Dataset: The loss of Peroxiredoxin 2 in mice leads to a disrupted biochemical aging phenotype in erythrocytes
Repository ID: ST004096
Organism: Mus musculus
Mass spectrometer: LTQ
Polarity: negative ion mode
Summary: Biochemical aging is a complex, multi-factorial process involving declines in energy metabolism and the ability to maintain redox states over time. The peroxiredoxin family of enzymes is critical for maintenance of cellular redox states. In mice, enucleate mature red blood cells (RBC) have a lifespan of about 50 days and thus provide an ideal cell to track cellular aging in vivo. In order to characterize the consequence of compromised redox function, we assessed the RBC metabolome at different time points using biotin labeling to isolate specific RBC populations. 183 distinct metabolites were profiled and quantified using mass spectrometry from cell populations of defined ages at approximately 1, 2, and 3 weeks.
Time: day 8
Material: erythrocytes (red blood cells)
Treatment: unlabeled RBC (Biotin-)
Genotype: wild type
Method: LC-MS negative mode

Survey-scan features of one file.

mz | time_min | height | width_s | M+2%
491.0 | 3.62 | 1.8e3 | 3 | -
364.3 | 3.62 | 1.8e3 | 10 | -
303.5 | 3.62 | 1.3e3 | 9 | -
332.6 | 3.62 | 1.1e3 | 3 | -
456.5 | 3.63 | 1.5e3 | 6 | -
343.1 | 3.63 | 1.4e3 | 4 | -
304.0 | 3.63 | 1.3e3 | 5 | -
259.0 | 3.63 | 1.3e3 | 2 | -
500.5 | 3.63 | 1.2e3 | 4 | -
436.1 | 3.63 | 9.8e2 | 2 | -
274.4 | 3.64 | 1.1e3 | 3 | -
415.4 | 3.64 | 1.0e3 | 6 | -
642.0 | 3.64 | 9.8e2 | 2 | -
353.8 | 3.64 | 9.6e2 | 5 | -
370.7 | 3.64 | 9.3e2 | 8 | -
221.2 | 3.65 | 4.4e3 | 2 | -
273.0 | 3.65 | 1.2e3 | 8 | -
462.1 | 3.65 | 1.0e3 | 3 | -
291.1 | 3.65 | 9.4e2 | 7 | -
272.3 | 3.66 | 1.4e3 | 4 | -
460.1 | 3.66 | 1.1e3 | 2 | -
489.8 | 3.66 | 9.4e2 | 3 | -
267.0 | 3.66 | 1.9e3 | 10 | -
224.1 | 3.66 | 1.5e3 | 3 | -
501.3 | 3.67 | 1.5e3 | 4 | -
348.4 | 3.67 | 1.1e3 | 3 | -
585.8 | 3.67 | 1.0e3 | 5 | -
386.5 | 3.67 | 9.8e2 | 4 | -
374.6 | 3.68 | 1.1e3 | 5 | -
419.2 | 3.68 | 1.0e3 | 5 | -
455.6 | 3.68 | 9.7e2 | 6 | -
477.0 | 3.68 | 9.5e2 | 6 | -
325.2 | 3.69 | 3.2e3 | 2 | -
264.7 | 3.69 | 1.5e3 | 3 | -
376.3 | 3.69 | 1.4e3 | 4 | -
326.5 | 3.69 | 1.4e3 | 9 | -
373.5 | 3.69 | 1.2e3 | 6 | -
417.7 | 3.69 | 1.1e3 | 5 | -
370.3 | 3.69 | 1.3e3 | 3 | -
506.0 | 3.69 | 1.2e3 | 8 | -
539.9 | 3.69 | 1.2e3 | 4 | -
328.8 | 3.70 | 2.0e3 | 6 | -
228.2 | 3.71 | 3.4e3 | 6 | -
417.0 | 3.71 | 1.9e3 | 2 | -
442.6 | 3.71 | 9.3e2 | 5 | -
312.2 | 3.72 | 2.4e3 | 2 | -
268.6 | 3.72 | 1.7e3 | 3 | -
378.5 | 3.72 | 1.1e3 | 5 | -
468.6 | 3.72 | 1.0e3 | 2 | -
484.2 | 3.72 | 9.7e2 | 4 | -
329.9 | 3.72 | 1.2e3 | 6 | -
499.4 | 3.72 | 1.1e3 | 3 | -
243.1 | 3.73 | 3.8e3 | 19 | -
266.5 | 3.73 | 1.5e3 | 9 | -
392.7 | 3.73 | 1.4e3 | 5 | -
424.7 | 3.73 | 1.0e3 | 2 | -
217.1 | 3.74 | 1.7e3 | 6 | -
471.6 | 3.74 | 1.2e3 | 4 | -
428.4 | 3.74 | 1.2e3 | 2 | -
407.8 | 3.74 | 1.1e3 | 3 | -
419.9 | 3.74 | 9.5e2 | 4 | -
606.5 | 3.74 | 9.4e2 | 2 | -
273.2 | 3.75 | 1.4e3 | 6 | -
398.8 | 3.75 | 1.5e3 | 6 | -
526.4 | 3.76 | 1.3e3 | 5 | -
432.7 | 3.76 | 1.1e3 | 7 | -
446.9 | 3.77 | 1.2e3 | 5 | -
433.9 | 3.77 | 1.1e3 | 2 | -
331.9 | 3.77 | 1.0e3 | 5 | -
342.3 | 3.77 | 9.8e2 | 5 | -
396.3 | 3.77 | 9.3e2 | 6 | -
250.2 | 3.78 | 1.4e3 | 2 | -
460.4 | 3.78 | 1.1e3 | 3 | -
417.8 | 3.79 | 1.8e3 | 3 | -
385.0 | 3.79 | 1.5e3 | 4 | -
302.1 | 3.79 | 1.1e3 | 6 | -
242.4 | 3.79 | 2.7e3 | 5 | -
362.4 | 3.79 | 1.3e3 | 4 | -
367.4 | 3.79 | 1.3e3 | 9 | -
484.7 | 3.79 | 1.2e3 | 4 | -
448.0 | 3.79 | 1.0e3 | 5 | -
238.2 | 3.79 | 9.9e2 | 6 | -
301.1 | 3.80 | 2.1e3 | 5 | -
417.1 | 3.80 | 1.4e3 | 4 | -
502.8 | 3.80 | 1.3e3 | 4 | -
363.4 | 3.80 | 1.2e3 | 5 | -
353.5 | 3.80 | 1.2e3 | 5 | -
497.0 | 3.80 | 1.1e3 | 5 | -
365.2 | 3.80 | 1.1e3 | 6 | -
388.6 | 3.80 | 1.1e3 | 2 | -
351.5 | 3.80 | 9.5e2 | 8 | -
247.0 | 3.81 | 1.4e3 | 10 | -
390.2 | 3.81 | 1.3e3 | 4 | -
474.0 | 3.81 | 1.2e3 | 2 | -
385.9 | 3.81 | 1.0e3 | 6 | -
286.9 | 3.82 | 1.9e3 | 6 | -
208.1 | 3.82 | 1.5e3 | 16 | -
434.6 | 3.82 | 1.4e3 | 5 | -
235.1 | 3.82 | 1.3e3 | 11 | -
222.2 | 3.82 | 1.3e3 | 3 | -
415.0 | 3.82 | 1.2e3 | 4 | -
523.7 | 3.82 | 1.2e3 | 5 | -
274.3 | 3.82 | 1.1e3 | 5 | -
418.5 | 3.82 | 2.6e3 | 6 | -
204.1 | 3.82 | 2.4e3 | 4 | -
392.6 | 3.82 | 1.4e3 | 4 | -
433.5 | 3.82 | 1.1e3 | 4 | -
314.8 | 3.83 | 1.8e3 | 6 | -
487.2 | 3.83 | 1.2e3 | 3 | -
461.0 | 3.83 | 9.3e2 | 3 | -
387.0 | 3.84 | 1.8e3 | 3 | -
395.1 | 3.84 | 1.2e3 | 3 | -
485.3 | 3.84 | 1.2e3 | 2 | -
348.5 | 3.84 | 1.2e3 | 5 | -
370.9 | 3.84 | 1.1e3 | 9 | -
465.6 | 3.84 | 1.0e3 | 6 | -
440.5 | 3.85 | 2.6e3 | 12 | -
328.6 | 3.85 | 2.6e3 | 21 | -
500.2 | 3.85 | 2.4e3 | 3 | -
316.0 | 3.85 | 1.4e3 | 3 | -
518.3 | 3.85 | 1.1e3 | 9 | -
346.9 | 3.85 | 1.1e3 | 2 | -
342.9 | 3.85 | 1.0e3 | 2 | -
540.5 | 3.85 | 9.4e2 | 7 | -
512.9 | 3.85 | 9.3e2 | 3 | -
300.4 | 3.85 | 1.6e3 | 8 | -
237.0 | 3.85 | 1.4e3 | 11 | -
394.7 | 3.85 | 1.2e3 | 4 | -
293.2 | 3.85 | 1.1e3 | 4 | -
345.7 | 3.85 | 1.1e3 | 8 | -
502.4 | 3.85 | 1.1e3 | 10 | -
429.6 | 3.85 | 1.0e3 | 5 | -
265.0 | 3.86 | 1.3e3 | 9 | -
309.0 | 3.86 | 1.2e3 | 12 | -
424.7 | 3.86 | 9.4e2 | 8 | -
350.6 | 3.87 | 2.2e3 | 35 | -
434.3 | 3.87 | 1.4e3 | 3 | -
323.2 | 3.87 | 1.0e3 | 3 | -
459.7 | 3.87 | 9.6e2 | 5 | -
302.3 | 3.88 | 1.4e3 | 3 | -
310.6 | 3.88 | 1.2e3 | 5 | -
303.3 | 3.88 | 1.2e3 | 7 | -
398.9 | 3.88 | 9.4e2 | 3 | -
272.9 | 3.88 | 1.9e3 | 12 | -
268.5 | 3.88 | 1.6e3 | 5 | -
456.6 | 3.88 | 1.4e3 | 8 | -
296.4 | 3.88 | 1.2e3 | 2 | -
638.9 | 3.88 | 9.8e2 | 3 | -
243.0 | 3.89 | 3.3e3 | 3 | -
417.3 | 3.89 | 1.5e3 | 5 | -
491.2 | 3.89 | 1.2e3 | 4 | -
358.6 | 3.89 | 1.1e3 | 5 | -
656.7 | 3.89 | 1.0e3 | 4 | -
313.3 | 3.90 | 1.9e3 | 5 | -
287.2 | 3.90 | 1.2e3 | 4 | -
405.1 | 3.90 | 1.2e3 | 4 | -
425.5 | 3.90 | 1.2e3 | 3 | -
537.9 | 3.90 | 1.1e3 | 2 | -
561.9 | 3.90 | 1.1e3 | 5 | -
446.6 | 3.90 | 1.1e3 | 3 | -
495.2 | 3.90 | 9.4e2 | 5 | -
524.3 | 3.91 | 1.5e3 | 10 | -
252.8 | 3.91 | 1.4e3 | 3 | -
433.7 | 3.91 | 1.2e3 | 7 | -
671.6 | 3.91 | 9.4e2 | 3 | -
144.3 | 3.91 | 4.5e3 | 2 | -
497.9 | 3.91 | 1.0e3 | 9 | -
369.5 | 3.91 | 1.0e3 | 3 | -
370.3 | 3.91 | 9.8e2 | 10 | -
486.5 | 3.91 | 9.6e2 | 4 | -
495.5 | 3.91 | 9.3e2 | 2 | -
484.4 | 3.92 | 1.0e3 | 6 | -
494.0 | 3.92 | 9.6e2 | 5 | -
174.3 | 3.93 | 1.8e3 | 6 | -
421.0 | 3.93 | 1.4e3 | 1 | -
345.5 | 3.93 | 9.7e2 | 5 | -
357.6 | 3.93 | 9.5e2 | 8 | -
272.2 | 3.94 | 9.5e2 | 5 | -
416.9 | 3.95 | 2.5e3 | 2 | -
414.3 | 3.95 | 1.7e3 | 4 | -
314.3 | 3.95 | 1.4e3 | 7 | -
529.7 | 3.95 | 1.3e3 | 3 | -
475.6 | 3.95 | 1.1e3 | 2 | -
437.5 | 3.95 | 1.1e3 | 8 | -
365.3 | 3.95 | 9.9e2 | 4 | -
266.7 | 3.95 | 1.7e3 | 11 | -
395.9 | 3.95 | 1.3e3 | 10 | -
328.1 | 3.95 | 1.3e3 | 5 | -
514.1 | 3.95 | 1.2e3 | 3 | -
419.0 | 3.95 | 1.2e3 | 3 | -
202.2 | 3.96 | 2.5e3 | 2 | -
540.1 | 3.96 | 1.7e3 | 3 | -
399.0 | 3.96 | 9.7e2 | 5 | -
414.7 | 3.96 | 9.4e2 | 5 | -
480.8 | 3.97 | 1.1e3 | 3 | -
390.8 | 3.97 | 1.1e3 | 5 | -
420.3 | 3.97 | 1.0e3 | 4 | -
242.2 | 3.98 | 1.1e4 | 2 | -
243.1 | 3.98 | 4.7e3 | 6 | -
474.7 | 3.98 | 9.9e2 | 6 | -
